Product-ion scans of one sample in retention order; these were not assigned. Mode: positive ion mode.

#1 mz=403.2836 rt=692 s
**Major, > 50 %** 403.2826
**Moderate, 10–50 %** 113.0597
**Minor, ≤ 10 %** 87.0438 / 95.0482 / 97.9551 / 107.0838 / 109.1030 / 115.9635 / 116.9752 / 117.9605 / 118.9492 / 119.0797 / 125.0199 / 131.9739 / 137.0584 / 137.1308 / 147.1209 / 149.1267 / 149.9598 / 177.0950 / 179.1129 / 191.1053 / 239.1978 / 247.9310 / 285.2511 / 303.2716 / 321.2840 / 325.1491

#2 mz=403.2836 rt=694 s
**Major, > 50 %** 137.0596
**Moderate, 10–50 %** 138.0627 / 177.0908 / 191.1067 / 403.2803
**Minor, ≤ 10 %** 109.0659 / 149.0943 / 151.0740 / 163.0755 / 178.0943 / 192.1089

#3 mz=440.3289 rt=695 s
**Major, > 50 %** 440.3252
**Moderate, 10–50 %** 158.0338 / 305.2799
**Minor, ≤ 10 %** 91.0538 / 123.1145 / 137.0603 / 149.0954 / 159.0101 / 159.0381 / 159.1147 / 160.0473 / 169.0351 / 176.0416 / 176.9844 / 183.0382 / 183.0614 / 189.0076 / 189.9999 / 190.9979 / 199.0719 / 200.0787 / 203.0192 / 205.0199 / 306.2782 / 333.1709 / 335.1648 / 422.3102 / 438.1856

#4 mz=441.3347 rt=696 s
**Major, > 50 %** 158.0337 / 441.3296
**Moderate, 10–50 %** 305.2802
**Minor, ≤ 10 %** 109.1003 / 119.9844 / 137.1335 / 155.0160 / 156.0177 / 159.0374 / 160.0504 / 160.9905 / 165.0941 / 176.0425 / 176.9814 / 189.1353 / 191.0000 / 199.0733 / 200.0763 / 212.0880 / 213.1244 / 242.1286 / 243.2131 / 304.2671 / 306.2884 / 317.1973 / 422.3094 / 425.3003 / 425.3857

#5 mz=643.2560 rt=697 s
**Major, > 50 %** 643.2513
**Minor, ≤ 10 %** 88.9514 / 109.0998 / 111.0465 / 149.1345 / 184.0587 / 187.1507 / 197.0853 / 209.1127 / 211.0737 / 214.1389 / 272.8517 / 282.0230 / 286.1414 / 287.1376 / 297.2194 / 337.2345 / 341.1557 / 359.2640 / 375.1787 / 396.1346 / 437.1376 / 468.3746 / 551.6469 / 597.3826 / 640.4125 / 641.4078 / 641.5053

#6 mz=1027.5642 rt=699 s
**Major, > 50 %** 643.2520 / 644.2561
**Moderate, 10–50 %** 645.2586
**Minor, ≤ 10 %** 107.0805 / 184.0700 / 202.9999 / 220.0997 / 231.1044 / 305.2072 / 378.1439 / 407.3131 / 610.3209 / 644.1033 / 644.1968 / 673.1384 / 673.2941 / 733.3736 / 738.1509

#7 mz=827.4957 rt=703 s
**Major, > 50 %** 827.4902
**Moderate, 10–50 %** 381.3151 / 399.3245 / 519.2911
**Minor, ≤ 10 %** 259.2034 / 277.1750 / 283.2395 / 291.1938 / 315.9011 / 324.0275 / 331.1869 / 357.2787 / 366.2209 / 379.2789 / 382.3229 / 393.1501 / 407.3086 / 408.3155 / 421.2944 / 432.8603 / 469.3356 / 474.2204 / 520.2897 / 549.2706 / 556.3331 / 566.5626 / 602.9700 / 825.5356

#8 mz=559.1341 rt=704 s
**Major, > 50 %** 559.1317
**Minor, ≤ 10 %** 111.0807 / 131.0867 / 181.0430 / 221.0159 / 221.1213 / 223.0641 / 224.0691 / 225.0510 / 227.0391 / 228.0373 / 233.0370 / 269.0024 / 282.0475 / 285.0091 / 286.0118 / 287.0143 / 288.0111 / 299.0426 / 300.0568 / 301.0593 / 305.0157 / 356.0713 / 357.0641 / 358.0688 / 382.0774 / 421.2847 / 497.3697

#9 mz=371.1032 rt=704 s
**Major, > 50 %** 267.0007 / 268.9810 / 285.0105 / 299.0639
**Moderate, 10–50 %** 149.0490 / 167.0582 / 225.0417 / 269.9795 / 281.0527 / 283.0307 / 286.0096 / 287.0070 / 303.0175 / 355.0685
**Minor, ≤ 10 %** 155.0850 / 157.0178 / 168.0520 / 216.1312 / 219.9069 / 250.9632 / 265.0151 / 266.9557 / 267.9966 / 278.9692 / 282.0468 / 284.0291 / 288.0078 / 300.0612

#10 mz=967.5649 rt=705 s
**Major, > 50 %** 967.5564
**Minor, ≤ 10 %** 120.9557 / 137.0631 / 207.0667 / 226.9529 / 279.1754 / 340.1002 / 350.1521 / 390.0916 / 525.9561 / 553.3668 / 556.2542 / 562.0945 / 604.4543 / 659.3681 / 677.0703 / 711.3347 / 712.3229 / 782.3940 / 783.3843 / 827.4413 / 827.4913 / 828.5025

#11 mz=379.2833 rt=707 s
**Major, > 50 %** 179.1445 / 379.2813
**Moderate, 10–50 %** 123.0785 / 133.1021 / 297.2789
**Minor, ≤ 10 %** 105.0749 / 109.0680 / 116.9753 / 119.9596 / 119.9915 / 149.1370 / 158.9998 / 163.0315 / 171.0340 / 180.1437 / 181.0549 / 187.0270 / 193.1564 / 213.0712 / 233.0884 / 256.8194 / 270.1854 / 275.2595 / 321.2052 / 349.2682 / 353.2358 / 371.2068 / 377.2946

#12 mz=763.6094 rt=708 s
**Major, > 50 %** 379.2814
**Moderate, 10–50 %** 380.2847 / 407.3114 / 408.3159
**Minor, ≤ 10 %** 184.0732 / 185.0773 / 221.1773 / 236.1614 / 250.1775 / 381.2867

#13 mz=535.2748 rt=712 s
**Major, > 50 %** 535.2703
**Moderate, 10–50 %** 507.2812
**Minor, ≤ 10 %** 83.0873 / 114.0921 / 163.0750 / 165.0909 / 197.1002 / 246.8227 / 283.1829 / 311.2251 / 325.1175 / 399.1819 / 434.2477 / 435.2090 / 435.2610 / 436.2567 / 437.2580 / 447.2111 / 448.2261 / 461.2405 / 463.2722 / 476.3127 / 506.2328 / 508.2273 / 508.2732 / 509.2877 / 533.2654 / 533.3787

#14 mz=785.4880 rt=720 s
**Major, > 50 %** 184.0735 / 405.2981 / 785.4784
**Moderate, 10–50 %** 401.3027 / 406.3020 / 491.2685
**Minor, ≤ 10 %** 185.0828 / 402.2551 / 402.3074 / 403.2832 / 407.3122 / 447.3079 / 492.2622 / 535.2810 / 783.4752

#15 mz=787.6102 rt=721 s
**Major, > 50 %** 405.2972
**Moderate, 10–50 %** 184.0744 / 406.3013 / 785.4791
**Minor, ≤ 10 %** 407.3042 / 491.2584

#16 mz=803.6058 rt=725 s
**Major, > 50 %** 405.2982
**Moderate, 10–50 %** 406.3009 / 421.2944 / 422.2970 / 423.2955
**Minor, ≤ 10 %** 125.0221 / 136.1213 / 173.1408 / 184.0724 / 278.2504 / 304.2583 / 313.2809 / 317.2479 / 336.1291 / 361.2696 / 407.3146 / 421.1774 / 421.2096 / 423.1978 / 424.2955 / 440.1674 / 441.1548 / 453.1331 / 522.1940 / 801.4775

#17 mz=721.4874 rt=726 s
**Major, > 50 %** 183.0332 / 187.0273 / 197.0490 / 201.0430 / 211.0639 / 215.0613 / 225.0438 / 337.2018 / 361.2045 / 379.2148 / 381.2059 / 439.2336
**Moderate, 10–50 %** 169.0136 / 173.0078 / 184.0705 / 185.0318 / 195.0633 / 209.0794 / 211.0239 / 223.0989 / 229.0391 / 237.1181 / 271.0403 / 339.2094 / 351.2180 / 405.3024 / 441.2208 / 465.2086

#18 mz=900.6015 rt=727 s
**Major, > 50 %** 355.2612 / 508.3046 / 864.5707
**Moderate, 10–50 %** 215.1813 / 245.1516 / 309.2593 / 319.2472 / 337.2552 / 339.2697 / 356.2722 / 357.2781 / 358.2826 / 490.2919 / 492.3082 / 509.3076 / 510.3134 / 711.5381 / 865.5796 / 882.5938
**Minor, ≤ 10 %** 136.0339 / 161.1301 / 310.2660 / 338.2554 / 405.2971 / 712.5374 / 866.5732 / 883.5772 / 884.5853

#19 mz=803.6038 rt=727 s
**Major, > 50 %** 405.2972 / 421.2924
**Moderate, 10–50 %** 406.3000 / 422.2955
**Minor, ≤ 10 %** 285.2417 / 361.2714 / 407.3041 / 423.2993

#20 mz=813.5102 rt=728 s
**Major, > 50 %** 813.5076
**Moderate, 10–50 %** 519.2915
**Minor, ≤ 10 %** 95.0895 / 145.0978 / 184.0737 / 186.0790 / 187.1504 / 189.0227 / 243.0850 / 243.2088 / 279.2348 / 301.1428 / 333.2221 / 335.2524 / 389.2448 / 405.2952 / 406.3115 / 428.2353 / 429.1589 / 431.2870 / 431.3511 / 433.3420 / 520.2913 / 521.2904 / 535.2889 / 536.2874 / 537.3016 / 703.4366

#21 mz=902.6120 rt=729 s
**Major, > 50 %** 492.3114
**Moderate, 10–50 %** 339.2674 / 357.2785 / 493.3154
**Minor, ≤ 10 %** 163.1503 / 211.1482 / 213.1609 / 215.1818 / 229.1578 / 236.0892 / 239.1137 / 321.2566 / 330.1473 / 337.2602 / 340.2693 / 355.2622 / 356.2723 / 358.2792 / 405.2998 / 490.3010 / 492.1981 / 493.2539 / 494.3200 / 508.3064 / 848.5607 / 849.5742 / 864.5775 / 866.5829

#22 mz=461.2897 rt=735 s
**Major, > 50 %** 165.0911
**Moderate, 10–50 %** 166.0954 / 401.2635 / 461.2885
**Minor, ≤ 10 %** 93.0694 / 105.0738 / 107.0909 / 121.1064 / 137.0932 / 149.0939 / 151.1144 / 154.0225 / 163.1450 / 164.0586 / 164.0857 / 177.0962 / 199.0299 / 203.1094 / 205.1245 / 206.0089 / 219.1380 / 230.1049 / 243.1420 / 259.2350 / 401.2243 / 414.3465 / 415.3602 / 443.3413

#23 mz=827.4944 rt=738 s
**Major, > 50 %** 827.4919
**Moderate, 10–50 %** 519.2946 / 520.2940 / 809.4770 / 810.4960
**Minor, ≤ 10 %** 115.0405 / 121.0978 / 151.0749 / 161.1380 / 164.1086 / 178.1633 / 251.1262 / 275.2233 / 301.1404 / 314.1689 / 331.1891 / 332.1858 / 334.2809 / 341.1690 / 341.2939 / 415.2057 / 454.3432 / 531.2585 / 549.2747 / 565.4244 / 729.4202 / 731.4173 / 825.4640

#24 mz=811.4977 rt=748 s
**Major, > 50 %** 811.4929
**Moderate, 10–50 %** 184.0733 / 519.2969
**Minor, ≤ 10 %** 185.0568 / 185.0795 / 243.2197 / 249.0549 / 306.2642 / 315.1645 / 315.1939 / 316.2008 / 335.2512 / 353.0756 / 357.2831 / 358.2842 / 417.3332 / 425.1726 / 425.3553 / 449.3256 / 505.2612 / 520.2934 / 533.1874 / 533.2612 / 547.4907 / 773.6226 / 808.5189 / 808.5645 / 809.5791

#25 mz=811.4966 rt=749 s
**Major, > 50 %** 811.4945
**Moderate, 10–50 %** 184.0737 / 519.2943
**Minor, ≤ 10 %** 81.0391 / 97.0315 / 109.1017 / 127.0416 / 134.0827 / 219.1774 / 244.0823 / 253.1803 / 315.1892 / 316.1988 / 335.2573 / 336.2660 / 399.3279 / 497.3174 / 498.3134 / 520.2938 / 521.2879 / 533.2757 / 534.2741 / 649.4593 / 773.9189 / 808.5001 / 808.5677 / 809.5157 / 809.5588

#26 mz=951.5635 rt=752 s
**Major, > 50 %** 951.5594
**Moderate, 10–50 %** 133.1013 / 695.3363 / 811.4951
**Minor, ≤ 10 %** 121.1078 / 172.1366 / 184.0734 / 210.1092 / 219.1730 / 358.1223 / 393.3507 / 523.3202 / 547.1262 / 659.3617 / 688.3429 / 781.5696 / 789.5263 / 812.5034 / 872.2868 / 948.5283

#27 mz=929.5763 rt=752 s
**Major, > 50 %** 275.2000 / 313.2735 / 587.4678
**Moderate, 10–50 %** 179.1411 / 219.1728 / 276.2079 / 314.2712 / 349.2401 / 588.4715 / 589.4725
**Minor, ≤ 10 %** 133.0996 / 137.0974 / 145.0925 / 147.1147 / 153.1293 / 187.1198 / 223.1398 / 239.2384 / 257.1978 / 267.0960 / 314.2137 / 314.8201 / 350.2388 / 365.1870 / 483.3676 / 528.3990 / 587.4111 / 589.3818

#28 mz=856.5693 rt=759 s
**Major, > 50 %** 337.2728
**Moderate, 10–50 %** 262.2542 / 280.2641 / 338.2750 / 404.3145 / 422.3276 / 696.4910 / 697.5003
**Minor, ≤ 10 %** 100.0589 / 152.0458 / 235.0987 / 263.2329 / 281.2610 / 281.2886 / 283.0211 / 291.2372 / 360.2245 / 361.2354 / 417.2662 / 420.3146 / 434.2721 / 440.3337 / 554.2377 / 678.4119 / 678.4855 / 696.4504 / 735.4603 / 838.5270

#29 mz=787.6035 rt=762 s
**Major, > 50 %** 405.2979
**Moderate, 10–50 %** 184.0733 / 406.3015
**Minor, ≤ 10 %** 185.0751 / 313.2682 / 495.2976 / 524.5029 / 525.5088 / 785.5800

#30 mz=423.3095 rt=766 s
**Major, > 50 %** 423.3093
**Moderate, 10–50 %** 136.0352
**Minor, ≤ 10 %** 93.0719 / 95.0875 / 111.1138 / 123.0455 / 131.0856 / 138.9731 / 141.0215 / 151.0062 / 154.9902 / 167.0419 / 176.9848 / 183.0663 / 191.0672 / 203.1846 / 207.0464 / 223.1004 / 239.0975 / 273.2292 / 295.1982 / 363.2894 / 365.2188 / 420.3203

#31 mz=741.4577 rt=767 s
**Major, > 50 %** 741.4545
**Moderate, 10–50 %** 306.2794 / 491.2622 / 492.2656
**Minor, ≤ 10 %** 121.1001 / 127.0346 / 135.1194 / 137.0575 / 141.0545 / 161.1381 / 184.0755 / 211.0941 / 233.1918 / 243.0796 / 277.1819 / 304.2654 / 307.2255 / 307.2849 / 308.2303 / 308.2881 / 337.2718 / 339.1425 / 341.1579 / 423.3050 / 469.2858 / 571.4653 / 629.4379 / 630.4424

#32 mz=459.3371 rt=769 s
**Major, > 50 %** 224.0931 / 459.3371
**Moderate, 10–50 %** 225.0988 / 237.1050
**Minor, ≤ 10 %** 93.0689 / 124.0773 / 142.9990 / 144.0813 / 167.0429 / 207.0896 / 209.1017 / 223.0604 / 223.0888 / 224.0369 / 225.0601 / 238.1060 / 239.1142 / 250.2249 / 269.1611 / 311.2125 / 349.2269 / 361.2270 / 362.2100 / 383.2223 / 389.2715 / 415.2325 / 431.3388 / 432.3387

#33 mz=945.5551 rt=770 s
**Major, > 50 %** 945.5574
**Minor, ≤ 10 %** 133.1029 / 138.0143 / 167.0672 / 369.8755 / 385.2652 / 479.3190 / 530.0999 / 667.3210 / 681.3636 / 682.0732 / 712.1652 / 733.4576 / 943.4661

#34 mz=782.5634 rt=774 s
**Major, > 50 %** 184.0733
**Moderate, 10–50 %** 464.2808 / 465.2838
**Minor, ≤ 10 %** 107.0880 / 126.0217 / 161.1333 / 185.0731 / 186.0726 / 215.1783 / 229.1975 / 239.1792 / 303.1295 / 316.1598 / 339.2668 / 342.1732 / 370.1948 / 466.2890 / 525.5007

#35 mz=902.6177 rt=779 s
**Major, > 50 %** 492.3104
**Moderate, 10–50 %** 339.2682 / 493.3152
**Minor, ≤ 10 %** 236.0932 / 321.2597 / 340.2731 / 357.2816 / 358.2843 / 382.2004 / 494.3195 / 510.3219 / 511.3245 / 848.5762 / 849.5971 / 866.5883 / 867.5892 / 884.6081 / 902.6114

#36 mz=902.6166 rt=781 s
**Major, > 50 %** 492.3111
**Moderate, 10–50 %** 339.2682 / 493.3149
**Minor, ≤ 10 %** 236.0906 / 321.2577 / 340.2746 / 357.2796 / 358.2805 / 494.3168 / 510.3218 / 848.5768 / 849.5874 / 866.5881 / 884.6064 / 902.6191

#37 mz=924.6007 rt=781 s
**Major, > 50 %** 924.5944
**Minor, ≤ 10 %** 131.0823 / 153.0492 / 357.0688 / 478.3479 / 493.3080 / 532.2541 / 532.3063 / 533.3187 / 597.4553 / 641.4058 / 646.3762 / 879.6061 / 886.6177 / 907.5764 / 922.0140 / 922.5983 / 923.0225

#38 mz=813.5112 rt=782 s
**Major, > 50 %** 813.5102
**Moderate, 10–50 %** 184.0724 / 519.2893
**Minor, ≤ 10 %** 95.0491 / 135.1148 / 173.1320 / 180.1035 / 193.1239 / 262.2487 / 263.2438 / 293.2045 / 335.2538 / 339.2911 / 340.2772 / 369.3167 / 401.2967 / 409.3433 / 520.1710 / 520.2876 / 521.3096 / 535.3033 / 598.2491 / 612.4769 / 671.3773 / 680.5315 / 702.1301 / 758.5051 / 811.5546

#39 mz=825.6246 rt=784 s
**Major, > 50 %** 397.3110 / 423.3086
**Moderate, 10–50 %** 357.2786 / 398.3138 / 424.3120
**Minor, ≤ 10 %** 95.0856 / 145.1007 / 161.1316 / 215.1761 / 237.1862 / 253.1973 / 287.1761 / 287.2009 / 289.2140 / 339.2662 / 358.2810 / 379.2981 / 399.3102 / 415.3199 / 425.3185 / 437.1907 / 753.5964 / 771.6000 / 772.5975

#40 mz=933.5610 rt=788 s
**Major, > 50 %** 933.5475
**Minor, ≤ 10 %** 106.0881 / 161.1393 / 179.1441 / 219.1677 / 277.2148 / 278.1555 / 278.2177 / 299.1353 / 313.2759 / 316.1954 / 337.2525 / 351.2513 / 367.3222 / 405.1297 / 429.1570 / 507.3942 / 527.2802 / 589.4786 / 590.4936 / 629.2475 / 651.2736 / 655.2805 / 655.3275 / 657.4203 / 681.3389 / 683.3063 / 917.3980

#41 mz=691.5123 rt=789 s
**Major, > 50 %** 691.5109
**Moderate, 10–50 %** 353.2303 / 409.2550 / 410.2528
**Minor, ≤ 10 %** 93.0732 / 139.0745 / 153.8295 / 199.1089 / 235.1289 / 238.0323 / 254.1118 / 257.9598 / 298.0351 / 307.1561 / 323.1325 / 339.2891 / 341.1913 / 341.2390 / 354.2264 / 355.2677 / 359.2405 / 363.2088 / 451.2275 / 517.3884 / 533.4161 / 688.5087 / 689.4005 / 689.4818

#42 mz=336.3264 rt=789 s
**Major, > 50 %** 336.3286
**Moderate, 10–50 %** 98.0602 / 140.1085
**Minor, ≤ 10 %** 105.9368 / 106.0595 / 120.0944 / 133.0878 / 152.9990 / 154.1220 / 168.1365 / 169.1400 / 182.1515 / 191.1704 / 191.9840 / 216.8751 / 220.8399 / 224.2031 / 238.2176 / 267.2545 / 273.9146 / 296.1525 / 301.1036

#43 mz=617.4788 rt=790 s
**Major, > 50 %** 617.4703
**Moderate, 10–50 %** 335.2176 / 337.2340 / 393.9718 / 413.9749 / 475.9964 / 477.9913 / 540.0050 / 558.0147 / 615.4482
**Minor, ≤ 10 %** 199.0254 / 207.1404 / 252.9318 / 268.9252 / 287.9553 / 289.9482 / 316.9449 / 329.9519 / 331.9488 / 333.2034 / 336.2216 / 339.2433 / 351.9596 / 373.9664 / 415.9815 / 455.9894 / 597.4185 / 615.3962

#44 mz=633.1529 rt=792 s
**Major, > 50 %** 633.1487
**Moderate, 10–50 %** 519.3985
**Minor, ≤ 10 %** 121.0993 / 133.1041 / 137.0581 / 167.0555 / 187.0545 / 187.1446 / 205.0736 / 223.0599 / 224.0654 / 225.0425 / 299.0554 / 300.0583 / 301.0615 / 303.0486 / 312.8292 / 343.0155 / 351.2538 / 355.0605 / 357.0792 / 358.0756 / 373.1255 / 459.1988 / 520.4163 / 594.5061 / 630.5433 / 631.3987

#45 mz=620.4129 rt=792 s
**Major, > 50 %** 540.0058
**Moderate, 10–50 %** 331.9537 / 393.9706 / 413.9753 / 415.9717 / 455.9889 / 475.9937 / 477.9894 / 541.0092 / 558.0167
**Minor, ≤ 10 %** 125.9904 / 269.9370 / 287.9470 / 289.9419 / 290.9288 / 291.9383 / 309.9520 / 329.9573 / 333.9512 / 349.9680 / 351.9595 / 353.9586 / 373.9656 / 395.9665 / 457.9840 / 478.9833 / 559.0208 / 620.4101

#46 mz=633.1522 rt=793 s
**Major, > 50 %** 633.1502
**Moderate, 10–50 %** 223.0632
**Minor, ≤ 10 %** 207.1433 / 224.0636 / 225.0449 / 225.0623 / 226.0437 / 227.0371 / 277.1870 / 285.0109 / 286.0134 / 287.0114 / 299.0632 / 300.0633 / 301.0590 / 355.0673 / 356.0699 / 357.0668 / 358.0652 / 359.0664 / 360.0278 / 361.0335 / 431.0946 / 519.4048 / 545.2394 / 563.2838 / 573.2555 / 605.2794

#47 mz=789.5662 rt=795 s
**Major, > 50 %** 789.5618
**Minor, ≤ 10 %** 111.0818 / 166.0882 / 184.0736 / 185.0807 / 186.0698 / 219.1715 / 275.2006 / 277.2140 / 323.1184 / 337.2734 / 338.2809 / 347.2157 / 349.2449 / 357.2759 / 358.2847 / 359.2841 / 397.2737 / 398.2739 / 415.2819 / 416.2896 / 434.2429 / 611.4667 / 647.4148 / 671.4390 / 786.5983 / 787.5511

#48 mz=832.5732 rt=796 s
**Major, > 50 %** 313.2740
**Moderate, 10–50 %** 262.2518 / 280.2661 / 314.2788 / 360.2313 / 422.3282 / 672.4960
**Minor, ≤ 10 %** 263.2586 / 281.2646 / 315.2798 / 320.2835 / 357.2766 / 361.2318 / 404.3177 / 405.3227 / 416.2600 / 423.3296 / 434.2656 / 520.3073 / 654.4897 / 655.4893 / 673.5045 / 674.5073 / 832.5713

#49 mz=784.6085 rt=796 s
**Major, > 50 %** 184.0733
**Moderate, 10–50 %** 357.2773 / 358.2844
**Minor, ≤ 10 %** 125.0003 / 185.0767 / 195.1389 / 221.1566 / 275.2029 / 339.2681 / 359.2819

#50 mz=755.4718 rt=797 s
**Major, > 50 %** 184.0740
**Moderate, 10–50 %** 755.4653
**Minor, ≤ 10 %** 185.0778 / 491.2600 / 492.2547 / 505.2794 / 531.3986

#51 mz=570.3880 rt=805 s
**Major, > 50 %** 182.0506
**Moderate, 10–50 %** 194.0488 / 196.0673 / 250.1126 / 502.3206 / 514.3236 / 570.3842
**Minor, ≤ 10 %** 121.0959 / 133.0959 / 161.1359 / 183.0584 / 184.0494 / 185.1300 / 195.0529 / 197.0724 / 198.0515 / 203.1837 / 251.1199 / 283.2591 / 284.2988 / 311.2899 / 312.3322 / 427.9781 / 503.3243 / 504.3184 / 515.3185 / 539.9960 / 568.5689

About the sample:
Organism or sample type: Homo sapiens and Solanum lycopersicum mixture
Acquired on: maXis
Extract: 70/30 methanol/water, SPE Oasis HLB
Material: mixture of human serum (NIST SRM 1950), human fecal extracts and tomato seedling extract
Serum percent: 0
Project: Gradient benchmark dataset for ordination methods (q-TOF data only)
